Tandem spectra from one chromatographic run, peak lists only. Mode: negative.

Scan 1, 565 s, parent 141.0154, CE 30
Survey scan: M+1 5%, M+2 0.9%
84.1257  999 / 117.3147  824
129.4007  739 / 134.3476  727

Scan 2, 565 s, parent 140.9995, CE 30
90.8825  862 / 98.1541  999
138.4762  828

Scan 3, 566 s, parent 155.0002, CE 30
72.9915  999 / 73.0281  88
140.8603  89

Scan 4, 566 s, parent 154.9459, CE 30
72.9916  135 / 85.9508  12
94.9788  18 / 113.0592  11
115.8941  10 / 154.9458  999

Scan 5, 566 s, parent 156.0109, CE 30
78.9718  16 / 79.9795  42
92.0490  520 / 156.0110  999

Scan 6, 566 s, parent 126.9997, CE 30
126.9037  999

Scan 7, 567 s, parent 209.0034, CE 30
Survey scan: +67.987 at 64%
76.9682  39 / 84.9890  38
126.9997  999 / 127.0362  38
141.0149  220 / 166.9824  37
172.9587  31 / 191.0551  36

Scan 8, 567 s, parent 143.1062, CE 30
74.4868  192 / 84.2108  214
143.1063  999

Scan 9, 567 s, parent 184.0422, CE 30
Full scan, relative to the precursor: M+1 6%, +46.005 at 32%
76.9683  68 / 94.9788  44
140.9295  9 / 166.0315  100
184.0422  999

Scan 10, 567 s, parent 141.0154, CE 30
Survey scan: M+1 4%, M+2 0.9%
96.2569  764 / 109.2548  999

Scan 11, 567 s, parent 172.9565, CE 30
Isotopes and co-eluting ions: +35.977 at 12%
154.9458  999 / 172.9565  202

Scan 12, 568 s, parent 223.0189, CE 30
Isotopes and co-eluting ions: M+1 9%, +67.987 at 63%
99.0049  33 / 141.0154  999
141.0517  35

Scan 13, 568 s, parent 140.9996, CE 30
89.9839  664 / 115.2473  999

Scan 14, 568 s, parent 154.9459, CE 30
72.9915  170 / 73.0278  14
88.9877  10 / 92.0487  13
100.9754  12 / 113.0593  11
154.9458  999

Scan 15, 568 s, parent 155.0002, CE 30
72.9915  999 / 73.0278  101
74.9729  78 / 76.9689  77

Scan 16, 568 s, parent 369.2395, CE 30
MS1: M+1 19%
80.9397  458 / 143.5732  511
179.3020  607 / 201.7643  999

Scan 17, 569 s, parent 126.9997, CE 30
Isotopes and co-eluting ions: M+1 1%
98.9615  974 / 107.4376  999

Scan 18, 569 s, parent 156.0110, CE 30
78.9716  14 / 79.9794  34
92.0490  471 / 156.0109  999

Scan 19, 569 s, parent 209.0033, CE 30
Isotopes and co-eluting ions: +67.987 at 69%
76.9686  52 / 126.9997  999
127.0365  35 / 141.0157  198
166.9827  57 / 191.0544  38
201.2089  54

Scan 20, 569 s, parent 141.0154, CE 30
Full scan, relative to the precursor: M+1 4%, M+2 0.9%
73.0849  999 / 85.0301  895
116.0114  887

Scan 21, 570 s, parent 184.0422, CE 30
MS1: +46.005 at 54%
74.9543  7 / 76.9684  56
94.9789  38 / 166.0319  85
182.0257  11 / 184.0421  999

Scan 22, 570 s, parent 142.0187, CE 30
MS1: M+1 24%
70.7559  795 / 73.1637  898
104.6522  999 / 108.2829  849

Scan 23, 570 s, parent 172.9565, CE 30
154.9458  999 / 172.9565  209

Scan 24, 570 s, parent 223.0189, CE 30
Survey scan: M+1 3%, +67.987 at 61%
99.0050  45 / 141.0153  999

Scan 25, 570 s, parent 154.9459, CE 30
72.9914  172 / 73.0275  19
113.0593  12 / 154.9459  999

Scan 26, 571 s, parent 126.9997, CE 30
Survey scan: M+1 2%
78.2822  863 / 86.3606  830
91.5800  999 / 124.4215  851

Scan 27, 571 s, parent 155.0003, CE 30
72.9915  999 / 73.0277  138
103.1405  87

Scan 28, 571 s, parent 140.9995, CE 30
94.1397  917 / 95.1421  999
95.4799  914 / 107.4182  871
115.4717  940 / 139.1223  957

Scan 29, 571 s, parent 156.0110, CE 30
78.9716  31 / 79.9793  16
92.0490  441 / 156.0110  999

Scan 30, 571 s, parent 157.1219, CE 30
75.0072  223 / 89.0228  49
93.0522  51 / 98.9376  256
113.0957  44 / 113.9247  885
157.1218  999

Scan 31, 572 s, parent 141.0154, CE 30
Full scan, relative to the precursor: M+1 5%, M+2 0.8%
74.9489  871 / 86.6204  810
118.7940  999

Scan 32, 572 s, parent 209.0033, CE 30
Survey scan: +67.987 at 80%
76.9686  37 / 84.9892  43
126.9997  999 / 141.0152  244
191.0551  31

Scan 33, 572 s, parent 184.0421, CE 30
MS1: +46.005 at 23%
76.9683  53 / 78.9844  7
94.9790  31 / 122.0422  8
150.9086  7 / 166.0316  94
182.0264  28 / 184.0421  999

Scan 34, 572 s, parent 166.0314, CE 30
107.2350  999 / 138.3911  898
164.0163  944

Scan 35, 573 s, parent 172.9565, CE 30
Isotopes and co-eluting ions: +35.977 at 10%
154.9458  999 / 172.9565  214

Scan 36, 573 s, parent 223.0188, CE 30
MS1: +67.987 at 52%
99.0049  44 / 141.0154  999
141.0515  41 / 198.1064  31

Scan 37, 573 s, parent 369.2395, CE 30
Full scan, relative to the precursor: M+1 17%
84.0791  758 / 104.4808  669
157.2783  859 / 199.5109  876
199.5289  999 / 227.8068  764
348.9326  786

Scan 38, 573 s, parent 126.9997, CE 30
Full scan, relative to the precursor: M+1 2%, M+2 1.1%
81.0313  995 / 82.9864  999
91.9796  990

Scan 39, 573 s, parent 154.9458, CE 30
72.9915  156 / 73.0278  19
106.1191  11 / 136.9862  11
154.9459  999

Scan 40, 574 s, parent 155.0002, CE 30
72.9916  999 / 73.0279  135
99.8709  71 / 100.0634  67
135.9690  77

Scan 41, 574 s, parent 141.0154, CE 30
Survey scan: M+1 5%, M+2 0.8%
82.4741  999 / 128.0346  955

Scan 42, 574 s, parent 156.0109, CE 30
78.9716  19 / 79.9796  37
92.0490  462 / 156.0109  999

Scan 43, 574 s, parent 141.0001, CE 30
79.7928  858 / 84.7220  878
95.6685  919 / 99.6072  999

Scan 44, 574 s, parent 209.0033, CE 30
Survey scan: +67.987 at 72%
84.9893  36 / 126.9997  999
141.0153  212 / 166.9825  51
191.0547  88 / 200.0016  41

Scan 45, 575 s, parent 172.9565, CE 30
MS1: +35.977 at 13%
154.9458  999 / 172.9565  198

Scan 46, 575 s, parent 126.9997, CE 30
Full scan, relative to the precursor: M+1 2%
79.3291  999 / 82.2182  834
95.3036  970

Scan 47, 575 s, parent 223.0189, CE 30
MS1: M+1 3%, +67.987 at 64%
99.0049  36 / 141.0154  999

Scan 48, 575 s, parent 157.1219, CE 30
75.0072  266 / 89.0226  105
93.0523  48 / 98.9377  197
113.0960  82 / 113.9246  879
157.1219  999

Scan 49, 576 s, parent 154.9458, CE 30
70.5712  13 / 72.9915  138
73.0277  19 / 154.9459  999

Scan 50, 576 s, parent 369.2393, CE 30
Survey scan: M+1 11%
97.4010  986 / 112.9843  999
121.3392  955

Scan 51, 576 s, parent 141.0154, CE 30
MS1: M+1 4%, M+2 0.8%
77.0192  999 / 82.8379  971
125.0104  982

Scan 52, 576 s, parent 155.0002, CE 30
72.9915  999 / 73.0276  115
107.9775  66

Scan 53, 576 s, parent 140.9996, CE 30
99.6189  927 / 101.6621  999

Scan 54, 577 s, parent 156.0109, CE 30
79.9795  16 / 92.0490  479
156.0109  999

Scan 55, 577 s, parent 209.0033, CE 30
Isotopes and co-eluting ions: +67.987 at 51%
84.9890  61 / 126.9997  999
141.0154  238 / 166.9820  31
191.0537  39 / 201.7606  60

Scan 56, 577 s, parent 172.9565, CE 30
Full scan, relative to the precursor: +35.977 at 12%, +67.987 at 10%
154.9458  999 / 172.9565  200

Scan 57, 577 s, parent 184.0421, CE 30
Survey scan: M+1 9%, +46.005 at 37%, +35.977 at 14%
76.9684  61 / 94.9789  45
122.0409  8 / 166.0314  101
182.0270  37 / 184.0421  999

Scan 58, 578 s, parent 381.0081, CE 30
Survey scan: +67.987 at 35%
174.9912  138 / 203.0571  40
217.0016  999 / 217.0384  59

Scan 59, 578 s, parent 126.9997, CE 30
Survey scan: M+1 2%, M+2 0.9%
77.4617  948 / 82.1005  999
94.1827  977 / 105.3440  952
107.0619  926

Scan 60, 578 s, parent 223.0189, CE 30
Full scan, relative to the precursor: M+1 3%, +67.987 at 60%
99.0048  51 / 141.0154  999
141.0510  34

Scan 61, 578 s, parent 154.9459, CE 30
72.9914  147 / 73.0283  18
94.9789  11 / 154.9458  999

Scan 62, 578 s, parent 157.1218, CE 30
75.0072  216 / 89.0228  76
93.0521  78 / 98.9374  190
113.0957  45 / 113.9246  792
157.1219  999

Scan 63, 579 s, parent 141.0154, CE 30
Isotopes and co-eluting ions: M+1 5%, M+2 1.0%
76.9160  823 / 91.8846  880
92.8632  820 / 99.0356  826
99.9620  832 / 106.8516  839
116.0847  841 / 129.1578  812
133.9610  868 / 139.0965  999

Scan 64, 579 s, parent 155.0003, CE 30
72.9915  999 / 73.0278  192
76.4958  89 / 81.1775  89
84.4875  112 / 109.4959  89

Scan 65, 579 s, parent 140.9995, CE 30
78.9777  804 / 101.8966  999
105.0844  816 / 106.0828  871
110.1327  951 / 113.9661  840
115.0451  902 / 116.0387  807
123.9672  903 / 133.1763  991

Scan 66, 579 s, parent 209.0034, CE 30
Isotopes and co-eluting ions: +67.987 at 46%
84.9894  41 / 126.9996  999
141.0156  238 / 166.9819  41
191.0557  34

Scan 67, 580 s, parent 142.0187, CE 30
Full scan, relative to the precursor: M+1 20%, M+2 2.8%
138.2951  999

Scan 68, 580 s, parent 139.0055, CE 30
96.9586  999 / 128.5854  43
139.0059  252

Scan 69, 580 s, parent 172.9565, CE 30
154.9458  999 / 172.9565  209

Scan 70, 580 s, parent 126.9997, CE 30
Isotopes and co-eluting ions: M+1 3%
85.4670  999

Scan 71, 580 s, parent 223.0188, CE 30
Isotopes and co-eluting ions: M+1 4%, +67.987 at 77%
99.0049  48 / 141.0153  999
141.0520  42

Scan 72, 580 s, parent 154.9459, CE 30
72.9915  173 / 73.0279  25
76.0117  11 / 95.8677  13
97.9949  11 / 154.9458  999

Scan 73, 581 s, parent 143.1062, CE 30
80.0826  132 / 89.9884  132
108.9957  130 / 143.1064  999

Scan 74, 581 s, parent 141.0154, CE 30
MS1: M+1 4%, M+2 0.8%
95.7246  881 / 102.9238  915
109.3978  877 / 132.8567  999

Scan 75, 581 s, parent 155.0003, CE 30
72.9916  999 / 73.0277  134
94.9791  127 / 130.0493  74

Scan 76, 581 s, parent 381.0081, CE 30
174.9907  171 / 203.0515  34
217.0020  999 / 217.0377  57

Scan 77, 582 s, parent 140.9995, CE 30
73.9588  720 / 75.1065  830
77.9195  792 / 80.0736  743
90.0150  999 / 90.1053  709
120.1360  838 / 121.8693  802
127.0619  799 / 134.1625  774

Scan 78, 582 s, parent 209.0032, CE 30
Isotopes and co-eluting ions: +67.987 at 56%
76.9686  56 / 126.9997  999
127.0361  46 / 141.0150  207
203.0575  34

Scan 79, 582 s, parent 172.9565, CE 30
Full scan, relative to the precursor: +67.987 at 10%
154.9458  999 / 172.9565  209

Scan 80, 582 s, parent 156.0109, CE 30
78.9720  15 / 79.9795  29
92.0490  439 / 156.0109  999

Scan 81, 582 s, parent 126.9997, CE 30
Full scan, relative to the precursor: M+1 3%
83.1427  999

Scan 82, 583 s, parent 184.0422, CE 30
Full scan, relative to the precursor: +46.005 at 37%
74.9464  8 / 76.9685  69
94.9790  19 / 149.1248  8
164.0148  9 / 166.0314  106
182.0260  32 / 184.0421  999

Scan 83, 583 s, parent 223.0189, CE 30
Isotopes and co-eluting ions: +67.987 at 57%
99.0048  40 / 141.0154  999
141.0517  39

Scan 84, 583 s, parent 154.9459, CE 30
71.0741  11 / 72.9916  146
73.0279  18 / 94.9801  10
148.1543  10 / 154.9458  999

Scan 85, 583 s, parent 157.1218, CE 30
75.0072  262 / 89.0227  43
93.0523  42 / 98.9376  193
113.0951  35 / 113.9246  960
114.9324  40 / 157.1218  999

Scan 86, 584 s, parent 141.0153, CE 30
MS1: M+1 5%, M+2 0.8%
78.8017  838 / 102.5288  999

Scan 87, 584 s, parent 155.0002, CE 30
72.9915  999 / 73.0276  111
107.0869  68

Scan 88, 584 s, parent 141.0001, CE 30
88.3907  999 / 107.6027  947

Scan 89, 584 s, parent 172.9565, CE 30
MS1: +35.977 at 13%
154.9458  999 / 172.9565  195

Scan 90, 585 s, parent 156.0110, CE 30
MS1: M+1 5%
78.9718  33 / 79.9795  34
92.0490  468 / 156.0109  999

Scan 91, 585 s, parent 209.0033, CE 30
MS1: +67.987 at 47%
76.9684  63 / 84.9891  42
126.9996  999 / 127.0367  30
141.0153  223 / 141.0523  37
166.9823  49 / 191.0553  57
201.7667  36

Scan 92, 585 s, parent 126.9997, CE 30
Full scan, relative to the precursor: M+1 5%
108.9393  999

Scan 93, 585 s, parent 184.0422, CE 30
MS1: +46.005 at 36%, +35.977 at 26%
76.9686  58 / 87.0068  12
94.9788  38 / 166.0316  105
182.0268  15 / 184.0422  999

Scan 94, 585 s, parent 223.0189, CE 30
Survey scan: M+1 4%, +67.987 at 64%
99.0045  51 / 141.0154  999

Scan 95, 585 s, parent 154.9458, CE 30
72.9916  180 / 73.0280  16
89.0428  9 / 154.9459  999

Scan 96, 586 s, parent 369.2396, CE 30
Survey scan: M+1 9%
174.8762  250 / 197.9812  999
276.0736  214 / 325.9564  227

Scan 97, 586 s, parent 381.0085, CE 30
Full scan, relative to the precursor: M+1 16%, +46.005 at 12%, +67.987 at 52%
174.9909  179 / 198.8410  46
198.8607  43 / 217.0021  999
217.0383  50

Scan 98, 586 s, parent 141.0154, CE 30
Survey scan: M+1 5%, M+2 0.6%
70.2891  719 / 72.9465  835
97.6891  664 / 121.6841  707
127.3864  999

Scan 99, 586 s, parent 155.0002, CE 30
71.0592  54 / 72.9915  999
73.0279  100 / 79.0248  56
94.9790  73 / 113.0593  60

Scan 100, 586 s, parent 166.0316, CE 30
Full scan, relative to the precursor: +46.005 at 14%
74.7906  835 / 112.5538  810
148.0211  999

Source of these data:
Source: Homo sapiens
Instrument: Thermo Q Exactive Plus Orbitrap
Method: CSH, negative mode
Time: time point 11
Material: jejunum lumen supernatant
Sample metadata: factor: Time point 11
Title: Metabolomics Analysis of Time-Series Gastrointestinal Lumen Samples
